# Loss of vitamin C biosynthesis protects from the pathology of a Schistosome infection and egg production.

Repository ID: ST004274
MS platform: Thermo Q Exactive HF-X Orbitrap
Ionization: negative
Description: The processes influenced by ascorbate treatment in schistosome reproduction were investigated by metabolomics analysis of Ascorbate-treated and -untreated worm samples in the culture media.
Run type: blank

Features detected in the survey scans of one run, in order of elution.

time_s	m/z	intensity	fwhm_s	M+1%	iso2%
322	94.998	1.1e6	5	-	-
322	174.827	5.4e5	6	-	-
322	199.849	4.6e5	6	-	-
322	176.826	3.0e5	5	-	-
322	187.001	2.4e5	13	-	-
322	265.951	1.2e5	5	-	-
322	194.989	9.9e4	7	-	-
322	156.998	8.1e4	19	-	-
322	157.027	7.4e4	26	-	-
322	77.848	6.0e4	6	-	-
323	230.845	1.8e6	7	-	-
323	228.848	1.6e6	7	-	-
323	240.970	8.2e5	45	11	65
323	232.842	5.1e5	7	-	-
323	203.023	4.2e5	48	-	-
323	244.965	3.6e5	46	-	-
323	130.089	3.3e5	5	-	-
323	187.089	1.8e5	10	-	-
323	222.968	1.6e5	13	-	-
323	134.973	1.4e5	10	-	-
323	202.029	1.3e5	49	-	-
323	221.067	1.2e5	94	-	-
323	147.030	1.2e5	24	-	-
325	206.994	5.0e5	10	-	-
325	234.841	2.5e5	6	-	-
325	164.035	6.6e4	14	-	-
326	171.027	1.2e6	14	-	-
326	115.021	9.4e5	10	-	-
326	295.061	5.9e5	7	-	-
326	290.856	4.5e5	6	-	-
326	225.392	2.8e5	20	-	-
326	201.058	2.6e5	13	-	-
326	114.024	2.6e5	10	-	-
326	133.031	2.5e5	17	-	-
326	390.930	2.5e5	9	-	-
326	277.120	2.3e5	8	-	-
326	292.855	2.3e5	8	-	-
326	255.159	2.2e5	39	-	-
326	282.981	9.5e4	11	-	-
326	132.092	8.5e4	17	-	-
327	288.859	5.7e5	8	-	-
327	234.976	4.1e5	35	-	-
327	140.986	2.8e5	7	-	-
327	285.271	2.8e5	77	-	-
327	218.006	2.7e5	26	-	-
327	247.014	2.3e5	22	-	-
327	199.072	2.1e5	11	-	-
327	119.011	1.9e5	39	-	-
327	373.108	1.7e5	9	-	-
327	94.030	1.2e5	22	-	-
327	136.892	7.0e4	6	-	-
328	308.927	5.3e5	8	-	-
328	252.970	2.7e5	15	-	-
328	297.244	2.2e5	100	-	-
328	480.839	2.1e5	10	-	-
328	350.868	1.8e5	8	-	-
328	121.039	1.8e5	51	-	-
328	179.056	1.6e5	15	-	-
328	566.861	1.6e5	6	-	-
328	560.842	1.5e5	7	-	-
328	213.950	1.3e5	10	-	-
328	466.861	1.3e5	9	-	-
328	283.176	1.3e5	32	-	-
328	288.937	1.2e5	10	-	-
328	95.225	1.2e5	11	-	-
328	279.233	1.0e5	10	-	-
329	194.906	1.0e6	10	-	-
329	176.984	1.0e6	16	-	-
329	330.921	7.1e5	10	-	-
329	464.865	5.4e5	9	-	-
329	214.947	5.4e5	15	-	-
329	448.891	4.1e5	9	-	-
329	81.953	4.0e5	13	-	-
329	346.895	3.3e5	9	-	-
329	192.965	3.2e5	8	-	-
329	348.871	3.0e5	8	-	-
329	582.835	2.9e5	7	-	-
329	141.049	2.2e5	9	-	-
329	177.957	1.9e5	14	-	-
329	700.805	1.8e5	5	-	-
329	312.953	1.7e5	9	-	-
329	195.906	1.6e5	8	-	-
329	218.044	1.6e5	13	-	-
329	96.994	1.5e5	9	-	-
329	77.814	1.1e5	25	-	-
329	77.870	7.3e4	34	-	-
330	228.925	1.6e6	14	-	-
330	95.980	1.3e6	13	-	-
330	111.947	1.0e6	13	-	-
330	89.008	7.1e5	9	-	-
330	324.904	4.6e5	7	-	-
330	192.958	3.9e5	15	-	-
330	426.896	3.0e5	8	-	-
330	598.809	1.9e5	8	-	-
330	89.029	1.9e5	18	-	-
330	96.959	1.4e5	10	-	-
330	230.921	1.4e5	11	-	-
330	94.738	1.3e5	7	-	-
330	352.866	1.3e5	7	-	-
330	77.882	8.8e4	27	-	-
